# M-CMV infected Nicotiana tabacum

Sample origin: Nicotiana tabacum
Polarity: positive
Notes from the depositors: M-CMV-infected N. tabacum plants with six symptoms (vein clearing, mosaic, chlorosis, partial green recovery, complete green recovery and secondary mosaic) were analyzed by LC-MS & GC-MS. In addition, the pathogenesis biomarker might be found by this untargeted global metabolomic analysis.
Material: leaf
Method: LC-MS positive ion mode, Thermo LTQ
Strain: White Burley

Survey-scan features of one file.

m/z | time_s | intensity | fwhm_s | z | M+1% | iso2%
990.2 | 38 | 2.0e4 | 5 | - | - | -
784.0 | 38 | 2.0e4 | 5 | - | - | -
271.1 | 38 | 2.0e4 | 3 | - | - | -
943.0 | 38 | 2.0e4 | 2 | - | - | -
860.4 | 38 | 2.0e4 | 4 | - | - | -
853.2 | 38 | 1.9e4 | 1 | - | - | -
561.2 | 38 | 1.9e4 | 1 | - | - | -
961.4 | 38 | 1.9e4 | 3 | - | - | -
990.7 | 38 | 1.9e4 | 2 | - | - | -
824.4 | 38 | 1.9e4 | 3 | - | - | -
977.8 | 38 | 1.8e4 | 3 | - | - | -
584.0 | 38 | 1.8e4 | 4 | - | - | -
670.6 | 38 | 1.8e4 | 2 | - | - | -
663.3 | 38 | 1.8e4 | 3 | - | - | -
844.8 | 38 | 1.8e4 | 4 | - | - | -
586.9 | 38 | 1.8e4 | 4 | - | - | -
820.7 | 38 | 1.7e4 | 5 | - | - | -
593.9 | 38 | 1.7e4 | 2 | - | - | -
683.7 | 38 | 1.6e4 | 3 | - | - | -
579.8 | 38 | 1.6e4 | 2 | - | - | -
882.6 | 38 | 1.6e4 | 4 | - | - | -
606.1 | 38 | 1.6e4 | 4 | - | - | -
747.1 | 38 | 1.6e4 | 3 | - | - | -
932.6 | 38 | 1.6e4 | 3 | - | - | -
728.7 | 38 | 1.5e4 | 3 | - | - | -
622.2 | 38 | 1.4e4 | 3 | - | - | -
538.1 | 38 | 1.4e4 | 4 | - | - | -
875.9 | 38 | 1.4e4 | 2 | - | - | -
649.6 | 38 | 1.4e4 | 3 | - | - | -
222.1 | 39 | 6.7e4 | 1 | - | - | -
189.2 | 39 | 6.2e4 | 4 | - | - | -
369.0 | 39 | 5.4e4 | 1 | - | - | -
285.0 | 39 | 4.4e4 | 1 | - | - | -
619.8 | 39 | 4.2e4 | 2 | - | - | -
776.5 | 39 | 4.2e4 | 1 | 1 | 46 | -
790.8 | 39 | 4.1e4 | 2 | 1 | 52 | -
872.0 | 39 | 3.5e4 | 1 | - | - | -
701.9 | 39 | 3.0e4 | 2 | - | - | -
946.5 | 39 | 3.0e4 | 4 | - | - | -
902.6 | 39 | 2.8e4 | 3 | - | - | -
870.6 | 39 | 2.8e4 | 4 | - | - | -
957.6 | 39 | 2.7e4 | 2 | 1 | 70 | -
768.6 | 39 | 2.7e4 | 3 | - | - | -
913.7 | 39 | 2.6e4 | 3 | - | - | -
998.5 | 39 | 2.6e4 | 2 | - | - | -
668.4 | 39 | 2.5e4 | 3 | - | - | -
745.6 | 39 | 2.5e4 | 3 | - | - | -
692.1 | 39 | 2.5e4 | 5 | - | - | -
904.6 | 39 | 2.5e4 | 4 | - | - | -
884.8 | 39 | 2.5e4 | 4 | 1 | 76 | -
783.4 | 39 | 2.5e4 | 1 | - | - | -
455.0 | 39 | 2.4e4 | 2 | - | - | -
549.9 | 39 | 2.3e4 | 3 | - | - | -
182.1 | 39 | 2.3e4 | 2 | - | - | -
705.7 | 39 | 2.3e4 | 3 | - | - | -
391.1 | 39 | 2.3e4 | 2 | - | - | -
956.5 | 39 | 2.2e4 | 2 | - | - | -
860.9 | 39 | 2.2e4 | 2 | - | - | -
974.6 | 39 | 2.2e4 | 2 | - | - | -
971.4 | 39 | 2.2e4 | 2 | - | - | -
866.6 | 39 | 2.2e4 | 2 | - | - | -
992.8 | 39 | 2.1e4 | 3 | - | - | -
911.7 | 39 | 2.1e4 | 2 | - | - | -
345.0 | 39 | 2.1e4 | 3 | - | - | -
806.6 | 39 | 2.1e4 | 3 | - | - | -
792.7 | 39 | 2.0e4 | 2 | - | - | -
981.5 | 39 | 2.0e4 | 2 | 1 | 59 | -
747.8 | 39 | 1.9e4 | 2 | - | - | -
819.4 | 39 | 1.9e4 | 1 | - | - | -
652.1 | 39 | 1.8e4 | 4 | - | - | -
827.1 | 39 | 1.6e4 | 2 | - | - | -
921.5 | 39 | 1.6e4 | 2 | - | - | -
676.9 | 39 | 1.6e4 | 1 | - | - | -
737.6 | 39 | 1.6e4 | 3 | - | - | -
643.8 | 39 | 1.6e4 | 3 | - | - | -
723.9 | 39 | 1.6e4 | 3 | - | - | -
859.8 | 39 | 1.6e4 | 3 | - | - | -
839.5 | 39 | 1.5e4 | 2 | - | - | -
834.1 | 39 | 1.5e4 | 3 | - | - | -
502.3 | 39 | 1.4e4 | 5 | - | - | -
941.3 | 39 | 1.3e4 | 3 | - | - | -
761.5 | 39 | 1.3e4 | 3 | - | - | -
809.8 | 39 | 1.3e4 | 4 | - | - | -
721.7 | 39 | 1.2e4 | 3 | - | - | -
325.3 | 39 | 6.7e4 | 1 | - | - | -
194.1 | 39 | 6.7e4 | 2 | - | - | -
286.0 | 39 | 5.5e4 | 1 | - | - | -
301.9 | 39 | 4.8e4 | 3 | - | - | -
144.0 | 39 | 4.3e4 | 1 | - | - | -
951.7 | 39 | 4.0e4 | 3 | 1 | 58 | -
318.2 | 39 | 3.5e4 | 2 | - | - | -
757.9 | 39 | 3.3e4 | 2 | - | - | -
342.1 | 39 | 3.2e4 | 2 | - | - | -
594.8 | 39 | 2.9e4 | 4 | - | - | -
856.7 | 39 | 2.7e4 | 4 | - | - | -
570.6 | 39 | 2.5e4 | 2 | - | - | -
986.6 | 39 | 2.5e4 | 5 | - | - | -
731.0 | 39 | 2.5e4 | 3 | - | - | -
901.8 | 39 | 2.3e4 | 4 | - | - | -
863.6 | 39 | 2.1e4 | 2 | - | - | -
807.4 | 39 | 2.0e4 | 5 | - | - | -
729.9 | 39 | 1.9e4 | 4 | - | - | -
936.6 | 39 | 1.8e4 | 4 | - | - | -
877.3 | 39 | 1.7e4 | 1 | - | - | -
969.4 | 39 | 1.7e4 | 5 | - | - | -
948.9 | 39 | 1.6e4 | 2 | 1 | 83 | -
968.1 | 39 | 1.6e4 | 3 | - | - | -
834.8 | 39 | 1.5e4 | 4 | - | - | -
823.5 | 39 | 1.5e4 | 3 | - | - | -
725.8 | 39 | 1.4e4 | 3 | - | - | -
988.0 | 39 | 1.4e4 | 6 | - | - | -
973.6 | 39 | 1.3e4 | 3 | - | - | -
564.2 | 40 | 4.5e4 | 3 | - | - | -
226.2 | 40 | 3.5e4 | 5 | - | - | -
329.6 | 40 | 2.7e4 | 2 | - | - | -
585.5 | 40 | 2.7e4 | 2 | - | - | -
320.1 | 40 | 2.6e4 | 2 | - | - | -
928.4 | 40 | 2.2e4 | 3 | - | - | -
965.7 | 40 | 1.9e4 | 3 | - | - | -
264.3 | 40 | 1.8e4 | 4 | - | - | -
822.6 | 40 | 1.5e4 | 3 | - | - | -
270.3 | 40 | 1.9e4 | 2 | - | - | -
333.5 | 41 | 5.3e4 | 2 | - | - | -
306.1 | 41 | 3.7e4 | 3 | - | - | -
249.2 | 41 | 3.5e4 | 4 | - | - | -
337.4 | 41 | 1.3e4 | 3 | - | - | -
350.1 | 41 | 6.6e4 | 2 | 1 | 19 | 11
201.2 | 41 | 5.0e4 | 2 | - | - | -
251.0 | 41 | 4.8e4 | 2 | - | - | -
250.1 | 41 | 4.7e4 | 1 | - | - | -
152.1 | 41 | 4.6e4 | 3 | - | - | -
300.0 | 41 | 4.4e4 | 2 | - | - | -
332.1 | 41 | 3.9e4 | 3 | - | - | -
411.4 | 41 | 3.8e4 | 1 | - | - | -
338.2 | 41 | 3.7e4 | 2 | - | - | -
220.1 | 41 | 3.6e4 | 3 | - | - | -
334.1 | 41 | 3.6e4 | 3 | - | - | -
355.5 | 41 | 3.0e4 | 3 | - | - | -
327.5 | 41 | 2.8e4 | 2 | - | - | -
367.8 | 41 | 2.4e4 | 2 | - | - | -
349.2 | 41 | 2.2e4 | 3 | - | - | -
296.0 | 41 | 2.1e4 | 2 | - | - | -
86.1 | 41 | 1.8e4 | 2 | - | - | -
328.1 | 41 | 1.6e4 | 2 | - | - | -
194.9 | 42 | 5.5e4 | 2 | - | - | -
246.3 | 42 | 3.6e4 | 1 | - | - | -
248.2 | 42 | 2.8e4 | 2 | - | - | -
213.0 | 42 | 2.1e4 | 4 | - | - | -
96.9 | 42 | 1.9e4 | 8 | - | - | -
299.4 | 42 | 1.7e4 | 3 | - | - | -
368.0 | 42 | 1.7e4 | 2 | - | - | -
285.2 | 42 | 1.6e4 | 2 | - | - | -
221.1 | 42 | 1.6e4 | 4 | - | - | -
252.2 | 42 | 1.4e4 | 3 | - | - | -
141.1 | 42 | 1.2e4 | 9 | - | - | -
181.1 | 42 | 6.6e4 | 27 | - | - | -
129.1 | 42 | 5.5e4 | 4 | - | - | -
325.1 | 42 | 4.8e4 | 2 | - | - | -
180.2 | 42 | 4.5e4 | 4 | - | - | -
166.1 | 42 | 4.4e4 | 2 | - | - | -
286.0 | 42 | 4.3e4 | 3 | - | - | -
346.1 | 42 | 3.0e4 | 2 | 1 | 30 | 13
114.1 | 42 | 2.8e4 | 2 | - | - | -
127.1 | 42 | 2.4e4 | 11 | - | - | -
247.2 | 42 | 2.0e4 | 5 | - | - | -
165.1 | 42 | 1.6e4 | 14 | - | - | -
140.1 | 42 | 1.5e4 | 5 | - | - | -
267.1 | 42 | 1.4e4 | 3 | - | - | -
108.1 | 42 | 1.3e4 | 7 | - | - | -
194.3 | 43 | 2.9e4 | 2 | - | - | -
360.1 | 43 | 2.3e4 | 5 | - | - | -
391.5 | 43 | 1.6e4 | 2 | - | - | -
261.1 | 43 | 1.4e4 | 4 | - | - | -
143.1 | 43 | 2.6e4 | 28 | - | - | -
254.2 | 43 | 1.2e4 | 3 | - | - | -
100.0 | 43 | 4.5e4 | 3 | - | - | -
395.3 | 43 | 1.8e4 | 3 | 1 | 27 | -
203.2 | 44 | 6.6e4 | 2 | - | - | -
373.3 | 44 | 6.5e4 | 2 | - | - | -
111.0 | 44 | 2.9e4 | 5 | - | - | -
125.0 | 44 | 2.5e4 | 4 | - | - | -
110.1 | 44 | 2.4e4 | 3 | - | - | -
246.3 | 44 | 2.2e4 | 2 | - | - | -
376.2 | 44 | 1.4e4 | 2 | - | - | -
222.1 | 45 | 2.4e4 | 4 | - | - | -
394.1 | 45 | 1.6e4 | 2 | - | - | -
492.2 | 45 | 1.4e4 | 3 | - | - | -
417.0 | 45 | 6.6e4 | 2 | 1 | 18 | 4
435.1 | 45 | 3.6e4 | 4 | 1 | 21 | -
113.1 | 45 | 2.3e4 | 18 | - | - | -
370.2 | 45 | 2.1e4 | 2 | - | - | -
269.1 | 45 | 1.9e4 | 3 | - | - | -
230.4 | 45 | 1.7e4 | 2 | - | - | -
268.4 | 45 | 1.3e4 | 5 | - | - | -
251.2 | 45 | 1.2e4 | 4 | - | - | -
255.1 | 46 | 2.9e4 | 2 | - | - | -
308.0 | 46 | 2.6e4 | 2 | - | - | -
162.1 | 46 | 1.7e4 | 4 | - | - | -
161.1 | 46 | 6.5e4 | 2 | - | - | -
115.1 | 47 | 2.3e4 | 21 | - | - | -
369.4 | 47 | 1.9e4 | 2 | - | - | -
390.8 | 47 | 1.5e4 | 4 | - | - | -
224.2 | 47 | 1.9e4 | 13 | - | - | -
184.1 | 48 | 3.6e4 | 6 | - | - | -
310.0 | 48 | 2.2e4 | 2 | - | - | -
401.9 | 48 | 2.2e4 | 2 | 1 | 28 | -
401.1 | 48 | 1.2e4 | 2 | - | - | -
215.1 | 49 | 2.3e4 | 3 | - | - | -
240.1 | 49 | 1.8e4 | 6 | - | - | -
136.1 | 49 | 4.6e4 | 2 | - | - | -
244.2 | 49 | 2.0e4 | 2 | - | - | -
701.9 | 49 | 6.1e4 | 2 | 1 | 25 | -
265.3 | 49 | 2.3e4 | 2 | - | - | -
440.9 | 49 | 1.8e4 | 2 | - | - | -
365.6 | 49 | 1.2e4 | 2 | - | - | -
676.9 | 50 | 5.2e4 | 2 | - | - | -
278.4 | 50 | 4.3e4 | 9 | - | - | -
474.9 | 50 | 2.1e4 | 2 | 1 | 51 | 24
517.0 | 50 | 1.6e4 | 2 | 1 | 41 | -
82.2 | 50 | 1.3e4 | 1 | - | - | -
365.3 | 50 | 1.3e4 | 2 | - | - | -
269.2 | 50 | 2.5e4 | 2 | - | - | -
91.9 | 50 | 2.2e4 | 26 | - | - | -
306.2 | 50 | 1.3e4 | 3 | - | - | -
151.1 | 51 | 4.3e4 | 12 | - | - | -
172.1 | 52 | 6.6e4 | 3 | - | - | -
182.0 | 52 | 6.4e4 | 4 | - | - | -
273.1 | 52 | 4.2e4 | 2 | - | - | -
264.2 | 52 | 4.0e4 | 2 | - | - | -
206.2 | 52 | 2.9e4 | 6 | - | - | -
380.1 | 52 | 2.1e4 | 2 | - | - | -
247.9 | 52 | 4.1e4 | 4 | - | - | -
167.1 | 52 | 3.4e4 | 26 | - | - | -
267.1 | 52 | 2.6e4 | 3 | 1 | 22 | -
162.1 | 52 | 2.2e4 | 5 | - | - | -
190.1 | 52 | 2.1e4 | 5 | - | - | -
266.0 | 52 | 1.8e4 | 7 | - | - | -
283.2 | 52 | 1.4e4 | 2 | - | - | -
445.1 | 52 | 1.2e4 | 3 | 1 | 33 | -
157.0 | 52 | 5.1e4 | 4 | - | - | -
249.1 | 52 | 3.0e4 | 3 | - | - | -
123.0 | 52 | 2.1e4 | 19 | - | - | -
325.1 | 52 | 1.6e4 | 3 | - | - | -
379.6 | 52 | 1.3e4 | 1 | - | - | -
320.0 | 52 | 1.2e4 | 3 | - | - | -
293.1 | 52 | 1.2e4 | 4 | - | - | -
472.7 | 53 | 2.8e4 | 3 | 1 | 20 | -
173.0 | 53 | 2.4e4 | 6 | - | - | -
436.8 | 53 | 2.2e4 | 3 | 1 | 24 | -
161.1 | 53 | 5.4e4 | 2 | - | - | -
340.2 | 53 | 4.5e4 | 3 | - | - | -
203.1 | 53 | 3.3e4 | 3 | - | - | -
441.0 | 53 | 2.2e4 | 3 | - | - | -
245.3 | 53 | 1.8e4 | 2 | - | - | -
457.0 | 53 | 1.3e4 | 4 | - | - | -
247.3 | 54 | 1.7e4 | 3 | - | - | -
208.9 | 55 | 6.0e4 | 2 | - | - | -
271.1 | 55 | 4.9e4 | 2 | - | - | -
196.0 | 55 | 2.7e4 | 5 | - | - | -
369.0 | 55 | 2.6e4 | 3 | 1 | 18 | -
246.3 | 55 | 2.3e4 | 5 | - | - | -
237.0 | 55 | 2.3e4 | 2 | - | - | -
292.0 | 55 | 1.3e4 | 2 | - | - | -
413.9 | 55 | 3.1e4 | 2 | 1 | 32 | 13
220.1 | 55 | 2.4e4 | 3 | - | - | -
132.1 | 55 | 3.6e4 | 2 | - | - | -
263.1 | 55 | 1.7e4 | 5 | - | - | -
251.9 | 55 | 1.4e4 | 6 | - | - | -
287.0 | 56 | 3.5e4 | 4 | - | - | -
284.1 | 56 | 1.5e4 | 2 | - | - | -
212.0 | 56 | 2.3e4 | 2 | - | - | -
200.1 | 56 | 2.1e4 | 3 | - | - | -
295.7 | 56 | 1.6e4 | 5 | - | - | -
250.1 | 56 | 1.2e4 | 9 | - | - | -
88.0 | 57 | 3.7e4 | 28 | - | - | -
341.3 | 57 | 1.5e4 | 3 | - | - | -
208.2 | 57 | 1.2e4 | 4 | - | - | -
277.2 | 57 | 1.2e4 | 2 | - | - | -
190.9 | 57 | 7.1e4 | 2 | - | - | -
234.1 | 57 | 3.0e4 | 2 | - | - | -
395.2 | 57 | 2.6e4 | 2 | - | - | -
305.1 | 57 | 1.4e4 | 5 | - | - | -
178.1 | 57 | 1.3e4 | 10 | - | - | -
342.2 | 57 | 1.2e4 | 3 | - | - | -
395.9 | 58 | 5.7e4 | 2 | 1 | 23 | -
361.0 | 58 | 2.7e4 | 3 | 1 | 18 | -
507.9 | 58 | 1.4e4 | 2 | 1 | 40 | -
332.1 | 58 | 1.4e4 | 2 | - | - | -
522.1 | 58 | 1.2e4 | 4 | - | - | -
220.1 | 58 | 4.6e4 | 2 | - | - | -
233.1 | 59 | 2.6e4 | 2 | - | - | -
197.1 | 59 | 1.7e4 | 7 | - | - | -
218.2 | 60 | 1.6e4 | 3 | - | - | -
346.2 | 60 | 1.5e4 | 3 | - | - | -
186.1 | 60 | 5.5e4 | 3 | - | - | -
217.1 | 60 | 2.4e4 | 2 | - | - | -
216.2 | 60 | 1.2e4 | 10 | - | - | -
219.1 | 61 | 6.3e4 | 3 | - | - | -
86.1 | 61 | 2.6e4 | 2 | - | - | -
117.0 | 62 | 2.3e4 | 14 | - | - | -
705.2 | 62 | 1.9e4 | 4 | 1 | 22 | -
295.8 | 63 | 1.7e4 | 8 | - | - | -
192.1 | 63 | 3.7e4 | 2 | - | - | -
194.2 | 63 | 3.2e4 | 2 | - | - | -
238.1 | 63 | 3.4e4 | 2 | 1 | 24 | -
251.0 | 63 | 1.6e4 | 3 | - | - | -
101.0 | 64 | 4.8e4 | 33 | - | - | -
245.0 | 64 | 3.2e4 | 2 | - | - | -
128.1 | 64 | 1.4e4 | 4 | - | - | -
338.3 | 65 | 5.8e4 | 1 | - | - | -
253.0 | 65 | 1.3e4 | 6 | - | - | -
317.8 | 65 | 6.9e4 | 2 | 1 | 26 | -
243.0 | 65 | 3.2e4 | 3 | 1 | 25 | -
448.0 | 65 | 2.6e4 | 2 | 1 | 43 | -
223.1 | 65 | 1.6e4 | 5 | - | - | -
242.2 | 65 | 1.2e4 | 3 | - | - | -
314.3 | 65 | 1.2e4 | 2 | - | - | -
427.1 | 66 | 3.9e4 | 2 | 1 | 35 | 13
296.9 | 66 | 3.5e4 | 2 | - | - | -
222.0 | 66 | 2.6e4 | 2 | - | - | -
232.1 | 66 | 2.5e4 | 2 | - | - | -
233.0 | 66 | 1.4e4 | 3 | - | - | -
130.1 | 66 | 6.8e4 | 2 | - | - | -
160.0 | 66 | 1.9e4 | 2 | - | - | -
231.2 | 66 | 1.4e4 | 3 | - | - | -
250.0 | 66 | 1.2e4 | 5 | - | - | -
263.1 | 66 | 2.8e4 | 2 | - | - | -
391.2 | 66 | 2.0e4 | 9 | - | - | -
392.0 | 67 | 2.9e4 | 2 | 1 | 38 | -
142.2 | 67 | 2.4e4 | 4 | - | - | -
430.8 | 67 | 5.6e4 | 2 | 1 | 19 | 8
662.0 | 67 | 5.3e4 | 2 | - | - | -
225.9 | 67 | 4.6e4 | 2 | - | - | -
402.9 | 67 | 4.3e4 | 2 | - | - | -
661.2 | 67 | 2.5e4 | 3 | - | - | -
107.1 | 67 | 2.4e4 | 2 | - | - | -
607.8 | 67 | 2.3e4 | 2 | - | - | -
608.9 | 67 | 1.9e4 | 2 | - | - | -
511.0 | 67 | 1.8e4 | 3 | - | - | -
228.1 | 67 | 1.5e4 | 2 | - | - | -
809.7 | 67 | 1.2e4 | 3 | - | - | -
303.5 | 67 | 2.4e4 | 3 | - | - | -
212.9 | 67 | 2.2e4 | 2 | - | - | -
175.1 | 67 | 2.2e4 | 3 | - | - | -
663.9 | 67 | 1.9e4 | 2 | - | - | -
225.1 | 67 | 1.6e4 | 3 | - | - | -
657.0 | 67 | 1.6e4 | 2 | 1 | 53 | -
431.1 | 68 | 2.9e4 | 4 | 1 | 36 | 16
302.0 | 68 | 2.7e4 | 2 | - | - | -
301.2 | 68 | 1.7e4 | 3 | - | - | -
319.3 | 68 | 1.6e4 | 3 | - | - | -
206.2 | 69 | 2.5e4 | 3 | - | - | -
254.1 | 69 | 1.9e4 | 2 | - | - | -
177.1 | 69 | 1.3e4 | 1 | - | - | -
215.2 | 69 | 5.8e4 | 3 | - | - | -
203.1 | 69 | 3.1e4 | 2 | - | - | -
286.1 | 69 | 2.4e4 | 1 | - | - | -
338.3 | 69 | 2.2e4 | 3 | - | - | -
134.1 | 69 | 2.1e4 | 2 | - | - | -
296.1 | 69 | 1.3e4 | 2 | - | - | -
314.1 | 70 | 3.5e4 | 2 | - | - | -
229.3 | 70 | 3.5e4 | 3 | - | - | -
344.1 | 70 | 2.0e4 | 1 | 1 | 30 | -
194.0 | 70 | 1.3e4 | 4 | - | - | -
230.3 | 70 | 1.3e4 | 3 | - | - | -
195.2 | 70 | 6.8e4 | 2 | - | - | -
589.0 | 70 | 5.1e4 | 3 | 1 | 34 | 29
423.0 | 70 | 3.9e4 | 2 | 1 | 23 | -
442.1 | 70 | 2.2e4 | 1 | - | - | -
425.1 | 70 | 1.2e4 | 4 | - | - | -
362.9 | 70 | 6.4e4 | 3 | 1 | 40 | -
140.2 | 70 | 1.6e4 | 2 | - | - | -
235.1 | 71 | 4.9e4 | 4 | - | - | -
233.4 | 71 | 1.2e4 | 3 | - | - | -
221.4 | 72 | 1.7e4 | 3 | - | - | -
341.3 | 72 | 5.2e4 | 2 | 1 | 30 | -
362.1 | 72 | 3.1e4 | 3 | - | - | -
236.9 | 72 | 3.0e4 | 8 | - | - | -
80.2 | 72 | 2.3e4 | 5 | - | - | -
120.0 | 72 | 1.4e4 | 21 | - | - | -
89.2 | 72 | 1.4e4 | 2 | - | - | -
251.1 | 72 | 1.2e4 | 4 | - | - | -
589.0 | 73 | 2.7e4 | 3 | - | - | -
286.3 | 73 | 1.9e4 | 3 | - | - | -
363.9 | 74 | 1.6e4 | 2 | - | - | -
110.8 | 74 | 6.0e4 | 8 | - | - | -
440.8 | 74 | 4.9e4 | 5 | - | - | -
82.2 | 74 | 1.3e4 | 5 | - | - | -
110.2 | 75 | 2.8e4 | 4 | - | - | -
174.1 | 75 | 1.9e4 | 3 | - | - | -
137.1 | 75 | 1.4e4 | 7 | - | - | -
172.1 | 76 | 4.9e4 | 3 | - | - | -
170.1 | 76 | 4.8e4 | 3 | - | - | -
138.1 | 76 | 3.2e4 | 2 | - | - | -
144.1 | 76 | 2.9e4 | 2 | - | - | -
247.0 | 76 | 2.4e4 | 7 | - | - | -
190.1 | 76 | 2.1e4 | 9 | - | - | -
352.2 | 76 | 1.8e4 | 2 | - | - | -
258.9 | 76 | 2.9e4 | 2 | - | - | -
353.4 | 76 | 1.2e4 | 2 | - | - | -
